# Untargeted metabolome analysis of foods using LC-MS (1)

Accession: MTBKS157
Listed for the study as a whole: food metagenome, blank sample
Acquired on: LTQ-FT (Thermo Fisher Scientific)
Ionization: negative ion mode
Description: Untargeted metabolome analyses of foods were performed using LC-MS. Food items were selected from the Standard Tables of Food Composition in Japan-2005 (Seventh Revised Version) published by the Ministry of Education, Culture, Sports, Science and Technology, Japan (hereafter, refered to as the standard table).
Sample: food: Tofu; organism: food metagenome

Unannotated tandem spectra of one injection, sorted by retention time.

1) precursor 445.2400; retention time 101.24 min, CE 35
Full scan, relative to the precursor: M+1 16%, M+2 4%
msms:
  - [427.327, 604]
  - [401.406, 579]
  - [390.668, 423]
  - [389.343, 442]
  - [388.452, 999]
  - [381.027, 734]
  - [353.207, 933]
  - [339.225, 607]
  - [335.344, 367]
  - [277.282, 401]

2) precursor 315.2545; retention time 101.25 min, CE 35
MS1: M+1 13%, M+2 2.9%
msms:
  - [297.261, 999]
  - [282.847, 12]
  - [281.301, 30]
  - [271.138, 52]
  - [257.283, 12]
  - [255.137, 26]
  - [221.225, 10]
  - [152.992, 12]

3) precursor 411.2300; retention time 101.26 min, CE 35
msms:
  - [395.368, 212]
  - [393.420, 927]
  - [392.368, 687]
  - [391.418, 142]
  - [375.247, 133]
  - [366.984, 208]
  - [357.400, 999]
  - [353.406, 125]
  - [348.946, 307]
  - [263.291, 103]

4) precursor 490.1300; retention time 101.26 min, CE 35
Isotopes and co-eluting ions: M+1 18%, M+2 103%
msms:
  - [473.319, 14]
  - [472.373, 17]
  - [471.372, 17]
  - [455.081, 19]
  - [454.199, 999]
  - [452.341, 19]
  - [445.533, 19]
  - [435.428, 11]

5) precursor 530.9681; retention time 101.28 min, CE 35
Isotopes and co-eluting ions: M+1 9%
msms:
  - [513.430, 235]
  - [496.395, 120]
  - [480.191, 291]
  - [381.068, 218]
  - [331.079, 554]
  - [281.900, 105]
  - [281.085, 999]
  - [269.096, 142]
  - [218.933, 133]
  - [169.007, 205]

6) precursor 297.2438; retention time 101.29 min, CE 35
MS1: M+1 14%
msms:
  - [279.264, 366]
  - [253.276, 999]
  - [251.281, 139]
  - [225.225, 17]
  - [184.046, 21]
  - [183.073, 65]

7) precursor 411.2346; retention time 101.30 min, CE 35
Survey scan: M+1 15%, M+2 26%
msms:
  - [395.243, 98]
  - [393.377, 362]
  - [392.441, 479]
  - [391.435, 46]
  - [390.389, 62]
  - [367.196, 239]
  - [365.720, 78]
  - [339.394, 999]
  - [281.231, 88]
  - [249.241, 34]

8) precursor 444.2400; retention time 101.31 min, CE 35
msms:
  - [426.094, 139]
  - [425.354, 215]
  - [423.280, 90]
  - [408.313, 128]
  - [407.403, 439]
  - [389.429, 249]
  - [387.294, 999]
  - [357.211, 95]
  - [354.155, 233]
  - [255.195, 81]

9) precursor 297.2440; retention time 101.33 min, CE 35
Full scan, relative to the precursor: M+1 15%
msms:
  - [279.254, 297]
  - [253.250, 999]
  - [251.289, 114]
  - [184.074, 29]
  - [182.976, 56]

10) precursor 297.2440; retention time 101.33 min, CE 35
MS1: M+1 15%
msms:
  - [283.138, 141]
  - [281.332, 616]
  - [280.342, 278]
  - [256.958, 48]
  - [255.301, 561]
  - [254.250, 999]
  - [253.229, 573]
  - [241.111, 33]
  - [237.038, 38]
  - [184.998, 52]

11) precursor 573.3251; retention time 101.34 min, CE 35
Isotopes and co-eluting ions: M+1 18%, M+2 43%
msms:
  - [555.127, 19]
  - [537.366, 22]
  - [535.220, 13]
  - [519.466, 999]
  - [255.220, 14]

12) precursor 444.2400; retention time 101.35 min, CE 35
msms:
  - [425.462, 683]
  - [408.126, 218]
  - [407.408, 290]
  - [399.328, 179]
  - [389.337, 389]
  - [388.285, 453]
  - [387.347, 999]
  - [354.697, 154]
  - [353.353, 212]
  - [335.243, 122]

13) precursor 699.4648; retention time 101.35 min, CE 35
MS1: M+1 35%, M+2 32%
msms:
  - [681.623, 538]
  - [663.544, 623]
  - [661.468, 597]
  - [654.828, 999]
  - [653.114, 612]
  - [645.229, 851]
  - [642.303, 586]
  - [638.981, 481]
  - [477.085, 696]
  - [445.013, 499]

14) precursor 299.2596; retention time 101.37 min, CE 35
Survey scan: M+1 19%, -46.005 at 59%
msms:
  - [283.105, 163]
  - [281.304, 623]
  - [280.247, 239]
  - [263.317, 77]
  - [255.302, 827]
  - [254.261, 999]
  - [253.257, 616]
  - [252.262, 89]
  - [237.107, 113]
  - [205.098, 42]

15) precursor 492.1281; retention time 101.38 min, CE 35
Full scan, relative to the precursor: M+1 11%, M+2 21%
msms:
  - [477.481, 21]
  - [475.247, 32]
  - [474.346, 18]
  - [473.252, 36]
  - [457.294, 25]
  - [456.259, 999]
  - [455.327, 274]
  - [454.187, 491]
  - [448.652, 17]
  - [447.509, 40]

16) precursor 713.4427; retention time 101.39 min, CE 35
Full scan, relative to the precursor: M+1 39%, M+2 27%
msms:
  - [695.749, 297]
  - [677.306, 999]
  - [670.396, 355]
  - [669.564, 187]
  - [668.731, 223]
  - [658.055, 320]
  - [586.334, 170]
  - [388.853, 268]
  - [339.155, 207]
  - [311.331, 222]

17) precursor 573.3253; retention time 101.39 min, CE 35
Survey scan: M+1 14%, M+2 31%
msms:
  - [555.358, 31]
  - [529.009, 15]
  - [519.470, 999]
  - [255.277, 14]

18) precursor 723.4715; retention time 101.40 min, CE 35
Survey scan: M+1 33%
msms:
  - [679.173, 233]
  - [677.539, 999]
  - [676.924, 250]
  - [669.240, 116]
  - [651.598, 121]
  - [603.645, 201]
  - [387.471, 116]
  - [311.267, 325]
  - [309.302, 676]
  - [291.158, 165]

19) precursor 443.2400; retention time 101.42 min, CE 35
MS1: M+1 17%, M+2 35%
msms:
  - [425.350, 289]
  - [424.461, 350]
  - [407.292, 999]
  - [399.427, 132]
  - [387.379, 841]
  - [382.415, 212]
  - [369.716, 153]
  - [355.291, 140]
  - [353.304, 415]
  - [337.205, 143]

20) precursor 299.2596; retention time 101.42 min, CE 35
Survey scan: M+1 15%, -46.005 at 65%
msms:
  - [283.020, 134]
  - [281.225, 570]
  - [280.327, 244]
  - [263.176, 98]
  - [255.242, 888]
  - [254.283, 999]
  - [253.250, 576]
  - [239.180, 42]
  - [227.094, 47]
  - [184.846, 39]

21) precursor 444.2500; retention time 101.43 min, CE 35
msms:
  - [425.466, 301]
  - [408.268, 284]
  - [407.276, 417]
  - [399.437, 144]
  - [389.417, 352]
  - [387.432, 999]
  - [363.436, 108]
  - [255.152, 109]
  - [179.106, 115]
  - [150.857, 108]

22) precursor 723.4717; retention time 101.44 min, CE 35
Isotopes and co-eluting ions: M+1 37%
msms:
  - [687.293, 159]
  - [685.760, 97]
  - [678.955, 140]
  - [677.357, 999]
  - [676.039, 186]
  - [659.617, 112]
  - [603.310, 98]
  - [387.346, 196]
  - [311.285, 308]
  - [309.237, 583]

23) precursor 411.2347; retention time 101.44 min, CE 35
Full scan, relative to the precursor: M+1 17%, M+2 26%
msms:
  - [392.386, 749]
  - [391.365, 156]
  - [390.337, 154]
  - [375.158, 67]
  - [367.394, 229]
  - [365.370, 84]
  - [357.322, 378]
  - [351.413, 84]
  - [339.241, 999]
  - [281.260, 117]

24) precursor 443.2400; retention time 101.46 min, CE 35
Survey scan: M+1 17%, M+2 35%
msms:
  - [425.242, 629]
  - [424.259, 429]
  - [407.315, 334]
  - [405.265, 193]
  - [399.348, 212]
  - [387.418, 999]
  - [353.239, 711]
  - [337.418, 269]
  - [335.277, 255]
  - [293.105, 259]

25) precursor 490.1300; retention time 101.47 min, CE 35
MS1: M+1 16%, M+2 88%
msms:
  - [472.334, 19]
  - [471.338, 31]
  - [454.199, 999]
  - [452.200, 17]
  - [445.366, 19]
  - [341.412, 15]

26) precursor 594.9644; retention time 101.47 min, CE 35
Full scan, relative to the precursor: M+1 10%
msms:
  - [579.468, 18]
  - [577.391, 52]
  - [558.271, 11]
  - [550.208, 16]
  - [541.410, 45]
  - [540.672, 20]
  - [531.107, 999]

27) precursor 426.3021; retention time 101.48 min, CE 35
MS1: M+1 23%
msms:
  - [408.327, 48]
  - [407.469, 110]
  - [389.390, 10]
  - [382.384, 122]
  - [364.291, 16]
  - [353.964, 15]
  - [278.235, 26]
  - [163.955, 999]
  - [146.920, 227]

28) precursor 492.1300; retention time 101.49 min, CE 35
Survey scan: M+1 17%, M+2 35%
msms:
  - [475.344, 42]
  - [474.493, 16]
  - [473.442, 26]
  - [457.115, 18]
  - [456.251, 999]
  - [455.335, 101]
  - [454.209, 519]
  - [447.526, 26]
  - [359.394, 16]
  - [238.990, 15]

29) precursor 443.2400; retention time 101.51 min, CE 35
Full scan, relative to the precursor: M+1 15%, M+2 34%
msms:
  - [425.299, 640]
  - [424.213, 125]
  - [407.355, 836]
  - [405.318, 122]
  - [389.212, 184]
  - [387.459, 999]
  - [353.215, 831]
  - [337.232, 237]
  - [335.273, 237]
  - [277.073, 281]

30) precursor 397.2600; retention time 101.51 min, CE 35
msms:
  - [379.266, 662]
  - [361.317, 63]
  - [354.190, 66]
  - [353.392, 322]
  - [351.418, 194]
  - [343.419, 999]
  - [339.389, 179]
  - [325.393, 674]
  - [323.254, 65]
  - [311.111, 73]

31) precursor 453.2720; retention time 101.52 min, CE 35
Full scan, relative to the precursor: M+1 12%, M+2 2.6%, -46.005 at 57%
msms:
  - [435.456, 36]
  - [434.824, 38]
  - [407.337, 999]
  - [391.432, 10]

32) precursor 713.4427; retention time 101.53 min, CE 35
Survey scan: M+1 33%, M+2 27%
msms:
  - [694.769, 907]
  - [677.641, 758]
  - [677.034, 999]
  - [669.644, 680]
  - [659.393, 994]
  - [657.417, 894]
  - [577.431, 800]
  - [559.524, 891]
  - [459.426, 623]
  - [388.372, 590]

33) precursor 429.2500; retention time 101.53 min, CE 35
msms:
  - [411.130, 425]
  - [391.169, 90]
  - [385.398, 119]
  - [355.334, 121]
  - [343.331, 126]
  - [341.253, 999]
  - [339.312, 717]
  - [325.382, 127]
  - [179.017, 90]
  - [163.905, 99]

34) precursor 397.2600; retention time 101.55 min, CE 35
msms:
  - [379.280, 366]
  - [367.438, 132]
  - [360.794, 41]
  - [359.364, 74]
  - [355.170, 57]
  - [353.063, 168]
  - [351.335, 105]
  - [343.412, 999]
  - [339.223, 168]
  - [337.417, 89]

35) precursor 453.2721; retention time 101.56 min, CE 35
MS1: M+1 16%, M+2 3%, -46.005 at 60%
msms:
  - [435.089, 56]
  - [417.347, 12]
  - [407.352, 999]

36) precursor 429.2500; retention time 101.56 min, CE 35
msms:
  - [413.234, 89]
  - [411.373, 542]
  - [410.408, 183]
  - [387.235, 93]
  - [343.241, 265]
  - [341.238, 999]
  - [339.411, 901]
  - [325.390, 92]
  - [165.130, 90]
  - [142.944, 74]

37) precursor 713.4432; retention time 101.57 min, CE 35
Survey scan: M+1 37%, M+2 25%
msms:
  - [695.605, 199]
  - [677.287, 999]
  - [670.201, 177]
  - [659.189, 585]
  - [657.694, 285]
  - [653.484, 164]
  - [515.456, 543]
  - [390.427, 188]
  - [388.416, 144]
  - [387.397, 151]

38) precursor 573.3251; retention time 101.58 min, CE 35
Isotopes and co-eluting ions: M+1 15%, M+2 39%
msms:
  - [555.565, 10]
  - [519.447, 999]

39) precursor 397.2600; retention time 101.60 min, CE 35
msms:
  - [389.091, 59]
  - [379.072, 511]
  - [365.104, 60]
  - [361.113, 119]
  - [355.434, 109]
  - [353.357, 120]
  - [343.378, 999]
  - [339.312, 293]
  - [335.294, 289]
  - [325.360, 619]

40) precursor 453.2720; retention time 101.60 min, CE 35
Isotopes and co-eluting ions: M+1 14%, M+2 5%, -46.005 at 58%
msms:
  - [435.256, 58]
  - [434.377, 18]
  - [407.338, 999]

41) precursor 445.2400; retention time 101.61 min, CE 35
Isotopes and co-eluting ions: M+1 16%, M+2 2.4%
msms:
  - [427.433, 491]
  - [409.379, 715]
  - [401.335, 444]
  - [399.279, 283]
  - [389.304, 448]
  - [381.092, 999]
  - [355.429, 274]
  - [353.433, 430]
  - [338.188, 228]
  - [180.130, 204]

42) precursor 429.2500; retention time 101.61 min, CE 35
msms:
  - [411.414, 870]
  - [410.658, 173]
  - [357.430, 289]
  - [343.394, 151]
  - [341.254, 999]
  - [339.229, 951]
  - [325.374, 209]
  - [323.384, 146]
  - [321.316, 174]
  - [281.307, 121]

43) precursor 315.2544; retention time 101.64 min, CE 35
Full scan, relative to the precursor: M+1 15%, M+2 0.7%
msms:
  - [297.285, 664]
  - [271.296, 18]
  - [255.313, 14]
  - [253.285, 999]

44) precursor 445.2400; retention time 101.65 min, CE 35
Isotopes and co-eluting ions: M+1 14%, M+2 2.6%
msms:
  - [427.308, 463]
  - [409.455, 270]
  - [407.347, 340]
  - [401.427, 999]
  - [389.427, 338]
  - [381.131, 668]
  - [356.214, 201]
  - [355.396, 235]
  - [353.207, 325]
  - [337.187, 282]

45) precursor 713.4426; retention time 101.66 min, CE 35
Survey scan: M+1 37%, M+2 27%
msms:
  - [695.685, 75]
  - [677.711, 123]
  - [677.019, 108]
  - [669.221, 86]
  - [659.113, 218]
  - [657.270, 260]
  - [640.618, 67]
  - [515.411, 999]
  - [459.059, 74]
  - [388.358, 96]

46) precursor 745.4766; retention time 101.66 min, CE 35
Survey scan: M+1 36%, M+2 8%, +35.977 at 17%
msms:
  - [727.461, 355]
  - [701.663, 85]
  - [680.979, 195]
  - [583.612, 276]
  - [479.258, 999]
  - [461.302, 783]
  - [317.295, 93]
  - [283.266, 791]
  - [243.246, 354]
  - [225.077, 553]

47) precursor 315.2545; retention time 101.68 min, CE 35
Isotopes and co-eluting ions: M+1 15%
msms:
  - [297.286, 999]
  - [271.304, 19]
  - [255.295, 11]

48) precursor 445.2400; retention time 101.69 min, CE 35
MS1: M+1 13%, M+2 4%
msms:
  - [427.185, 616]
  - [426.238, 496]
  - [409.463, 692]
  - [407.271, 999]
  - [401.447, 361]
  - [389.473, 294]
  - [371.187, 273]
  - [353.312, 932]
  - [285.351, 285]
  - [254.140, 276]

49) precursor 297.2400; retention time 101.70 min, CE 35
msms:
  - [279.272, 54]
  - [253.272, 999]
  - [183.983, 17]
  - [183.083, 31]

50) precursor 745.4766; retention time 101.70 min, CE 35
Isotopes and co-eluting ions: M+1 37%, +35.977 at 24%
msms:
  - [727.699, 241]
  - [702.272, 75]
  - [701.551, 139]
  - [681.058, 389]
  - [647.818, 83]
  - [583.585, 86]
  - [479.363, 999]
  - [461.346, 445]
  - [243.118, 133]
  - [225.211, 311]

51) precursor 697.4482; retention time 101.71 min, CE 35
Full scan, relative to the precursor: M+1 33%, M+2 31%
msms:
  - [678.709, 999]
  - [660.992, 537]
  - [653.615, 618]
  - [643.975, 698]
  - [632.651, 595]
  - [431.881, 765]
  - [375.041, 464]
  - [371.221, 458]
  - [341.350, 568]
  - [254.965, 514]

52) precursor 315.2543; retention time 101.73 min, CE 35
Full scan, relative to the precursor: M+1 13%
msms:
  - [297.248, 999]
  - [279.187, 11]
  - [271.091, 25]
  - [255.249, 13]

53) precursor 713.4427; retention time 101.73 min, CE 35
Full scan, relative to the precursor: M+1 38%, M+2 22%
msms:
  - [699.561, 251]
  - [679.414, 392]
  - [660.817, 218]
  - [643.519, 382]
  - [641.879, 448]
  - [578.701, 320]
  - [577.219, 263]
  - [515.416, 999]
  - [467.304, 230]
  - [430.078, 270]

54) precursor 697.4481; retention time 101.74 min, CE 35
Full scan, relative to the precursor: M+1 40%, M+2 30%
msms:
  - [679.757, 422]
  - [678.551, 999]
  - [671.023, 387]
  - [661.567, 545]
  - [660.913, 771]
  - [659.751, 711]
  - [653.566, 582]
  - [650.424, 415]
  - [637.644, 407]
  - [373.096, 457]

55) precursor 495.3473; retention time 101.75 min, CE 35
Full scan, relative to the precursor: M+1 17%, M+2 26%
msms:
  - [480.242, 127]
  - [478.441, 304]
  - [477.463, 561]
  - [476.829, 333]
  - [459.300, 495]
  - [458.170, 370]
  - [457.187, 999]
  - [451.519, 180]
  - [433.483, 222]
  - [431.106, 829]

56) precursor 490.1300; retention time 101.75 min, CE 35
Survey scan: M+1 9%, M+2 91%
msms:
  - [471.555, 25]
  - [454.227, 999]
  - [452.162, 35]
  - [446.519, 11]
  - [445.471, 31]

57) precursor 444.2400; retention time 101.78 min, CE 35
msms:
  - [426.367, 245]
  - [425.366, 527]
  - [408.454, 270]
  - [407.315, 278]
  - [399.342, 492]
  - [389.324, 206]
  - [387.402, 999]
  - [354.373, 154]
  - [353.368, 243]
  - [279.317, 216]

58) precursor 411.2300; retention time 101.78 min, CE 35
msms:
  - [395.359, 146]
  - [393.399, 554]
  - [392.460, 400]
  - [391.744, 123]
  - [390.355, 89]
  - [374.995, 70]
  - [366.784, 49]
  - [357.199, 504]
  - [339.291, 999]
  - [281.297, 75]

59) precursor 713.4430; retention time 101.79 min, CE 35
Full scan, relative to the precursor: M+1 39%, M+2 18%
msms:
  - [699.737, 602]
  - [679.491, 999]
  - [678.553, 655]
  - [677.298, 885]
  - [661.503, 526]
  - [653.413, 587]
  - [624.732, 752]
  - [515.325, 506]
  - [379.037, 706]
  - [293.324, 728]

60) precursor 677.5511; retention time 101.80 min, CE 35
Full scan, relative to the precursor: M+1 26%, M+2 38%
msms:
  - [659.602, 999]
  - [641.244, 314]
  - [639.401, 189]
  - [633.240, 199]
  - [623.396, 287]
  - [615.790, 568]
  - [613.074, 713]
  - [605.552, 295]
  - [569.816, 214]
  - [421.347, 163]

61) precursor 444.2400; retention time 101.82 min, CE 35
msms:
  - [408.478, 319]
  - [407.273, 838]
  - [388.393, 205]
  - [387.429, 999]
  - [356.406, 201]
  - [354.288, 324]
  - [353.341, 635]
  - [313.187, 181]
  - [205.054, 286]
  - [204.139, 220]

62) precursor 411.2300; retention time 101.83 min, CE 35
msms:
  - [395.342, 91]
  - [393.473, 610]
  - [392.298, 570]
  - [391.409, 95]
  - [390.713, 217]
  - [367.335, 369]
  - [357.376, 480]
  - [353.145, 180]
  - [349.295, 104]
  - [339.287, 999]

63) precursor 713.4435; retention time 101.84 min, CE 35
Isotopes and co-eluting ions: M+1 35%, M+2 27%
msms:
  - [699.727, 999]
  - [696.643, 359]
  - [679.565, 678]
  - [678.673, 593]
  - [669.114, 326]
  - [561.558, 312]
  - [467.451, 370]
  - [465.741, 320]
  - [463.712, 654]
  - [461.458, 330]

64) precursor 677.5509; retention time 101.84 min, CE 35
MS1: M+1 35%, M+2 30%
msms:
  - [659.744, 859]
  - [658.927, 634]
  - [641.378, 929]
  - [639.530, 315]
  - [633.858, 362]
  - [617.737, 420]
  - [615.832, 316]
  - [613.174, 999]
  - [593.129, 567]
  - [479.340, 447]

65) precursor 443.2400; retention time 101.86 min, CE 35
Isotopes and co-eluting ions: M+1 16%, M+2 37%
msms:
  - [425.476, 105]
  - [424.514, 94]
  - [407.307, 151]
  - [399.418, 103]
  - [387.426, 293]
  - [353.290, 190]
  - [313.327, 665]
  - [312.308, 253]
  - [204.148, 662]
  - [203.071, 999]

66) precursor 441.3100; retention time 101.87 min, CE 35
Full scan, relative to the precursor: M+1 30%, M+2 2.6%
msms:
  - [423.363, 47]
  - [422.397, 11]
  - [397.389, 189]
  - [381.225, 11]
  - [379.360, 32]
  - [312.343, 615]
  - [294.364, 116]
  - [203.117, 999]
  - [159.085, 58]
  - [142.101, 14]

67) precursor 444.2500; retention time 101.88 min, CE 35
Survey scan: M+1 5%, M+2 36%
msms:
  - [425.363, 510]
  - [408.493, 166]
  - [407.306, 270]
  - [399.318, 232]
  - [397.758, 114]
  - [387.406, 999]
  - [353.275, 215]
  - [314.365, 323]
  - [204.086, 518]
  - [203.119, 473]

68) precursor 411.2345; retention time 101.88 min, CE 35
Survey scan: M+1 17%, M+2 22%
msms:
  - [395.088, 97]
  - [393.379, 652]
  - [392.337, 668]
  - [375.067, 159]
  - [369.265, 43]
  - [367.711, 105]
  - [366.885, 123]
  - [357.328, 523]
  - [353.342, 44]
  - [339.238, 999]

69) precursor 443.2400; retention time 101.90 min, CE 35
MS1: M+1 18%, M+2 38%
msms:
  - [407.346, 214]
  - [399.396, 90]
  - [353.295, 198]
  - [314.350, 113]
  - [313.380, 699]
  - [312.297, 313]
  - [269.203, 77]
  - [205.107, 74]
  - [204.077, 822]
  - [203.033, 999]

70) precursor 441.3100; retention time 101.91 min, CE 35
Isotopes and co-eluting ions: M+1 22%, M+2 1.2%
msms:
  - [423.378, 32]
  - [396.440, 13]
  - [381.449, 16]
  - [379.344, 18]
  - [312.370, 674]
  - [294.282, 92]
  - [203.080, 999]
  - [159.151, 56]
  - [142.150, 22]

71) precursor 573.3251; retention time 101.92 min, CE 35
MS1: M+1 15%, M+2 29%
msms:
  - [555.454, 33]
  - [537.476, 12]
  - [519.465, 999]
  - [335.179, 10]
  - [225.169, 19]

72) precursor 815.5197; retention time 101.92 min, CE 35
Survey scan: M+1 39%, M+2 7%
msms:
  - [797.538, 999]
  - [796.878, 165]
  - [779.450, 305]
  - [755.635, 192]
  - [577.425, 395]
  - [559.297, 311]
  - [505.335, 807]
  - [327.296, 911]
  - [309.338, 212]
  - [291.280, 272]

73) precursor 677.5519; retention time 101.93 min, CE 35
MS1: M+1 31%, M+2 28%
msms:
  - [659.441, 783]
  - [641.374, 999]
  - [633.826, 393]
  - [633.201, 501]
  - [631.688, 893]
  - [615.450, 811]
  - [613.094, 779]
  - [605.393, 392]
  - [593.162, 415]
  - [479.426, 766]

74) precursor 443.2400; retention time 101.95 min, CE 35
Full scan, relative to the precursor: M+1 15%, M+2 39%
msms:
  - [425.354, 180]
  - [407.478, 435]
  - [406.836, 102]
  - [398.486, 114]
  - [387.332, 206]
  - [353.417, 404]
  - [313.365, 631]
  - [312.297, 251]
  - [204.132, 865]
  - [203.065, 999]

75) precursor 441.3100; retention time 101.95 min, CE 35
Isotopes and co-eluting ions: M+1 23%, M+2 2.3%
msms:
  - [423.458, 39]
  - [397.475, 201]
  - [354.796, 18]
  - [312.317, 631]
  - [294.344, 144]
  - [203.125, 999]
  - [159.121, 55]
  - [142.122, 28]

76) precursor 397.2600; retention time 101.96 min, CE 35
msms:
  - [388.901, 32]
  - [379.326, 248]
  - [362.182, 63]
  - [353.337, 343]
  - [343.376, 999]
  - [339.342, 166]
  - [325.371, 615]
  - [254.263, 83]
  - [212.845, 36]
  - [159.208, 30]

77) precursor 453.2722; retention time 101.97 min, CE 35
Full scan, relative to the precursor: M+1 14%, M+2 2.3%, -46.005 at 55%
msms:
  - [435.248, 56]
  - [409.652, 13]
  - [408.923, 12]
  - [407.341, 999]

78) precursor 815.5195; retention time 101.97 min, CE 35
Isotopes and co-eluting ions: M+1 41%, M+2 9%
msms:
  - [797.618, 999]
  - [779.568, 128]
  - [755.573, 175]
  - [577.442, 307]
  - [559.351, 514]
  - [505.357, 792]
  - [327.337, 924]
  - [291.334, 190]
  - [255.235, 945]
  - [239.214, 229]

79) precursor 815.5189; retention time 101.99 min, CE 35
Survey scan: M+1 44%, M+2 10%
msms:
  - [797.518, 999]
  - [779.536, 128]
  - [755.534, 104]
  - [577.457, 205]
  - [559.408, 224]
  - [505.420, 569]
  - [487.268, 98]
  - [327.316, 538]
  - [309.322, 95]
  - [291.330, 128]

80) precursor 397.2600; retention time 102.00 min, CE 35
msms:
  - [379.270, 604]
  - [369.279, 108]
  - [361.129, 56]
  - [355.394, 73]
  - [353.329, 123]
  - [343.360, 999]
  - [337.382, 98]
  - [335.272, 267]
  - [317.355, 57]
  - [254.265, 59]

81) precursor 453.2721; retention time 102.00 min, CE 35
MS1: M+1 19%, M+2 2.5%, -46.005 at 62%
msms:
  - [435.212, 35]
  - [417.362, 12]
  - [407.363, 999]
  - [391.387, 13]
  - [200.978, 15]

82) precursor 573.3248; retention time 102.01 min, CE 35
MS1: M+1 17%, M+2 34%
msms:
  - [555.452, 21]
  - [554.419, 13]
  - [537.406, 12]
  - [536.738, 11]
  - [519.465, 999]
  - [255.319, 24]

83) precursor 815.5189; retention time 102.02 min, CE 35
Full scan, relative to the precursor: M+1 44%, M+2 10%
msms:
  - [798.498, 432]
  - [797.535, 879]
  - [577.324, 457]
  - [559.364, 535]
  - [506.324, 214]
  - [505.364, 904]
  - [328.408, 247]
  - [327.266, 747]
  - [309.162, 206]
  - [255.237, 999]

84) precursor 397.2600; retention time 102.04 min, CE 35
msms:
  - [391.062, 103]
  - [379.343, 386]
  - [368.433, 38]
  - [361.335, 91]
  - [343.372, 999]
  - [341.189, 46]
  - [339.271, 235]
  - [337.101, 46]
  - [319.289, 96]
  - [287.098, 38]

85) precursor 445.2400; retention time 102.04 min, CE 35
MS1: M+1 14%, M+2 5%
msms:
  - [439.059, 284]
  - [417.764, 428]
  - [409.376, 645]
  - [407.335, 699]
  - [401.399, 960]
  - [400.467, 677]
  - [381.112, 625]
  - [354.769, 462]
  - [353.437, 999]
  - [337.322, 597]

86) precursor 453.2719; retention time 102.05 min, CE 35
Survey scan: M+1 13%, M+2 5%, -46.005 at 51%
msms:
  - [435.216, 58]
  - [409.393, 11]
  - [408.450, 10]
  - [407.360, 999]
  - [391.431, 13]
  - [200.892, 26]

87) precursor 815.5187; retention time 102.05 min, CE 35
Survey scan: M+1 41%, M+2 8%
msms:
  - [798.714, 327]
  - [797.565, 999]
  - [577.439, 453]
  - [559.370, 296]
  - [506.442, 198]
  - [505.428, 595]
  - [487.392, 144]
  - [327.259, 659]
  - [309.234, 134]
  - [255.321, 826]

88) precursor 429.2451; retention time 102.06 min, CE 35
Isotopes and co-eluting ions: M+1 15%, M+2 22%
msms:
  - [414.271, 107]
  - [411.339, 741]
  - [410.358, 181]
  - [393.333, 171]
  - [357.289, 259]
  - [355.361, 220]
  - [341.326, 767]
  - [339.299, 999]
  - [325.403, 132]
  - [263.239, 97]

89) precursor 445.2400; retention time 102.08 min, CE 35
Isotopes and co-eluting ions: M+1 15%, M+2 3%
msms:
  - [429.457, 482]
  - [428.402, 449]
  - [409.318, 999]
  - [408.300, 747]
  - [400.302, 503]
  - [391.345, 537]
  - [385.350, 710]
  - [381.218, 822]
  - [355.004, 519]
  - [225.177, 400]

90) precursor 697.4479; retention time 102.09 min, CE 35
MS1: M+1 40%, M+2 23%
msms:
  - [664.557, 289]
  - [661.552, 705]
  - [659.549, 656]
  - [651.351, 492]
  - [643.483, 999]
  - [636.599, 293]
  - [616.456, 427]
  - [526.081, 377]
  - [381.205, 332]
  - [311.276, 335]

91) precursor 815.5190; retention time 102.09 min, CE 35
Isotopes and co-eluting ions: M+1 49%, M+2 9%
msms:
  - [798.661, 299]
  - [797.535, 999]
  - [577.458, 427]
  - [559.216, 330]
  - [506.434, 230]
  - [505.327, 650]
  - [328.282, 124]
  - [327.209, 696]
  - [309.352, 123]
  - [255.301, 863]

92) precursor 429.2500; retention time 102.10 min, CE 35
msms:
  - [414.413, 158]
  - [411.347, 855]
  - [393.094, 211]
  - [371.333, 219]
  - [369.446, 178]
  - [357.404, 330]
  - [343.273, 175]
  - [340.827, 310]
  - [339.301, 999]
  - [263.279, 336]

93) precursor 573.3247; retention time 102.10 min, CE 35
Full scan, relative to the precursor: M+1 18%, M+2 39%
msms:
  - [555.491, 19]
  - [554.557, 14]
  - [519.504, 999]
  - [514.520, 10]

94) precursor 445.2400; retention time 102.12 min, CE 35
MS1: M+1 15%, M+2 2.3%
msms:
  - [427.283, 853]
  - [426.266, 633]
  - [409.332, 930]
  - [408.337, 969]
  - [407.311, 999]
  - [401.366, 711]
  - [388.362, 754]
  - [381.015, 336]
  - [355.177, 585]
  - [353.316, 822]

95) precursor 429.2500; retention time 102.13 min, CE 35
msms:
  - [411.393, 682]
  - [410.393, 185]
  - [393.378, 165]
  - [391.319, 134]
  - [385.445, 280]
  - [369.372, 138]
  - [357.257, 117]
  - [355.223, 129]
  - [341.379, 999]
  - [339.329, 863]

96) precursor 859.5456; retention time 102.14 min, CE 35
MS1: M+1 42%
msms:
  - [841.710, 452]
  - [841.044, 168]
  - [799.460, 97]
  - [593.344, 410]
  - [575.389, 439]
  - [533.376, 567]
  - [515.319, 73]
  - [361.408, 77]
  - [343.216, 999]
  - [325.084, 110]

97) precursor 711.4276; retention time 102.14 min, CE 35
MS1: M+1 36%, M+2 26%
msms:
  - [693.668, 113]
  - [675.270, 108]
  - [674.391, 104]
  - [657.409, 999]
  - [656.413, 201]
  - [637.326, 103]
  - [388.406, 662]
  - [387.402, 525]
  - [343.422, 262]
  - [297.217, 82]

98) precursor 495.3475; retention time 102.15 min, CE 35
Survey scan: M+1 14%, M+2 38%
msms:
  - [479.304, 486]
  - [478.541, 188]
  - [477.345, 999]
  - [459.304, 497]
  - [458.415, 746]
  - [457.223, 576]
  - [451.354, 170]
  - [450.686, 130]
  - [449.163, 150]
  - [430.997, 580]

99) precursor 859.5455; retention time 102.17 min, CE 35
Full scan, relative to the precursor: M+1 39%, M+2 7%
msms:
  - [842.126, 63]
  - [841.432, 600]
  - [815.731, 60]
  - [799.346, 135]
  - [593.376, 226]
  - [575.377, 243]
  - [533.450, 588]
  - [515.096, 53]
  - [343.231, 999]
  - [325.323, 60]

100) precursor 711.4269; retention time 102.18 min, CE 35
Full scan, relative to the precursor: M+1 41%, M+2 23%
msms:
  - [693.527, 171]
  - [675.523, 469]
  - [667.513, 291]
  - [664.339, 227]
  - [657.371, 928]
  - [656.387, 333]
  - [389.394, 265]
  - [388.368, 838]
  - [387.318, 999]
  - [343.245, 307]

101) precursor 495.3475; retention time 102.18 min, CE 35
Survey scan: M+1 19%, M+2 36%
msms:
  - [479.336, 374]
  - [478.545, 448]
  - [477.367, 743]
  - [459.282, 650]
  - [458.219, 188]
  - [457.168, 999]
  - [451.428, 576]
  - [437.482, 150]
  - [433.654, 332]
  - [430.989, 461]

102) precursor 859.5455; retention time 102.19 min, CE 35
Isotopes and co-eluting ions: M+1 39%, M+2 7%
msms:
  - [842.555, 386]
  - [841.520, 999]
  - [799.734, 121]
  - [593.465, 334]
  - [575.418, 521]
  - [534.589, 226]
  - [533.481, 894]
  - [344.403, 189]
  - [343.326, 997]
  - [284.323, 240]

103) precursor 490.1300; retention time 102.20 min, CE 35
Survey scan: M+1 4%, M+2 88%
msms:
  - [472.534, 21]
  - [471.513, 28]
  - [454.196, 999]
  - [452.287, 18]
  - [447.239, 11]
  - [446.533, 21]
  - [445.472, 34]

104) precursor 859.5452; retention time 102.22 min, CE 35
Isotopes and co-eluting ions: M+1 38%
msms:
  - [841.494, 999]
  - [814.851, 83]
  - [799.731, 48]
  - [593.401, 377]
  - [575.321, 436]
  - [557.356, 52]
  - [533.281, 823]
  - [515.468, 155]
  - [343.289, 993]
  - [325.295, 128]

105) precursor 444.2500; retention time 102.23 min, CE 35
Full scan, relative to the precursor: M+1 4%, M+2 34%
msms:
  - [427.470, 68]
  - [425.425, 307]
  - [408.277, 133]
  - [407.355, 259]
  - [389.304, 275]
  - [387.365, 999]
  - [371.165, 58]
  - [354.358, 98]
  - [353.382, 87]
  - [314.361, 56]

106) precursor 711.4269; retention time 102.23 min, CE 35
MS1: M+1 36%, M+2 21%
msms:
  - [692.828, 124]
  - [674.826, 195]
  - [657.393, 621]
  - [656.234, 177]
  - [655.180, 149]
  - [637.430, 134]
  - [389.471, 112]
  - [388.331, 853]
  - [387.360, 999]
  - [343.255, 113]

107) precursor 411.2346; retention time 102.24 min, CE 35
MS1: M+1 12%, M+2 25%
msms:
  - [395.265, 91]
  - [391.348, 109]
  - [375.255, 162]
  - [367.223, 127]
  - [357.387, 453]
  - [353.374, 251]
  - [339.251, 999]
  - [337.245, 132]
  - [331.138, 99]
  - [281.304, 139]

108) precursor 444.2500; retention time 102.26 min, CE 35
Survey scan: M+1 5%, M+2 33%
msms:
  - [427.446, 160]
  - [426.441, 168]
  - [425.287, 459]
  - [407.328, 739]
  - [400.328, 211]
  - [390.457, 192]
  - [389.394, 485]
  - [388.446, 661]
  - [387.431, 999]
  - [281.223, 224]

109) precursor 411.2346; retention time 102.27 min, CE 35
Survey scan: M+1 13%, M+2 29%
msms:
  - [395.319, 47]
  - [393.484, 999]
  - [392.380, 641]
  - [391.223, 110]
  - [367.272, 88]
  - [357.256, 106]
  - [353.343, 49]
  - [348.797, 86]
  - [339.360, 424]
  - [327.211, 51]

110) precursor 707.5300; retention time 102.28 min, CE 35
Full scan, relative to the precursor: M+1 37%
msms:
  - [689.701, 229]
  - [688.709, 228]
  - [671.324, 127]
  - [661.238, 236]
  - [653.428, 300]
  - [645.549, 85]
  - [644.816, 61]
  - [643.363, 143]
  - [299.374, 999]
  - [277.320, 63]

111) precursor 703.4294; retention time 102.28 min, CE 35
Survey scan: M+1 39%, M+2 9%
msms:
  - [687.639, 229]
  - [686.746, 402]
  - [685.581, 999]
  - [684.636, 667]
  - [641.578, 188]
  - [533.428, 329]
  - [527.354, 188]
  - [448.386, 366]
  - [437.224, 232]
  - [375.262, 183]

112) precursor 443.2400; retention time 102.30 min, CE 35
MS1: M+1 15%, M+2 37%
msms:
  - [425.435, 680]
  - [407.314, 512]
  - [398.417, 167]
  - [389.453, 132]
  - [388.451, 252]
  - [387.327, 999]
  - [355.104, 226]
  - [353.244, 588]
  - [335.174, 139]
  - [179.091, 156]

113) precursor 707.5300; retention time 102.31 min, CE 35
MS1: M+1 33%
msms:
  - [689.813, 209]
  - [688.870, 222]
  - [671.174, 150]
  - [661.177, 305]
  - [660.144, 131]
  - [653.500, 254]
  - [644.835, 75]
  - [643.428, 84]
  - [299.275, 999]
  - [277.209, 151]

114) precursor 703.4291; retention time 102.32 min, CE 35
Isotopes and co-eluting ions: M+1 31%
msms:
  - [687.668, 281]
  - [686.636, 515]
  - [685.535, 999]
  - [684.597, 495]
  - [641.586, 219]
  - [533.437, 432]
  - [527.427, 179]
  - [449.395, 181]
  - [448.411, 343]
  - [283.317, 511]

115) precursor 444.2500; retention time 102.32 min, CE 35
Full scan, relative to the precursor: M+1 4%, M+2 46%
msms:
  - [426.522, 366]
  - [425.419, 456]
  - [407.489, 586]
  - [400.416, 809]
  - [390.317, 376]
  - [389.402, 904]
  - [388.438, 999]
  - [354.304, 475]
  - [353.197, 325]
  - [281.239, 319]

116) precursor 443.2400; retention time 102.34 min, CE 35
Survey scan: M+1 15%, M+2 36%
msms:
  - [425.407, 640]
  - [424.275, 338]
  - [407.431, 729]
  - [388.286, 192]
  - [387.348, 999]
  - [369.452, 151]
  - [353.252, 378]
  - [337.376, 160]
  - [335.416, 164]
  - [293.084, 127]

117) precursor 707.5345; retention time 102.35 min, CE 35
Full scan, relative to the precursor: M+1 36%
msms:
  - [689.664, 125]
  - [688.784, 124]
  - [673.957, 78]
  - [671.296, 78]
  - [661.481, 281]
  - [660.174, 233]
  - [653.421, 246]
  - [643.401, 89]
  - [299.289, 999]
  - [277.321, 137]

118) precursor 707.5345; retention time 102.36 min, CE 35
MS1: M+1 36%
msms:
  - [691.012, 73]
  - [689.695, 127]
  - [671.738, 42]
  - [664.126, 74]
  - [661.073, 55]
  - [654.520, 44]
  - [649.596, 44]
  - [552.089, 68]
  - [300.331, 262]
  - [299.280, 999]
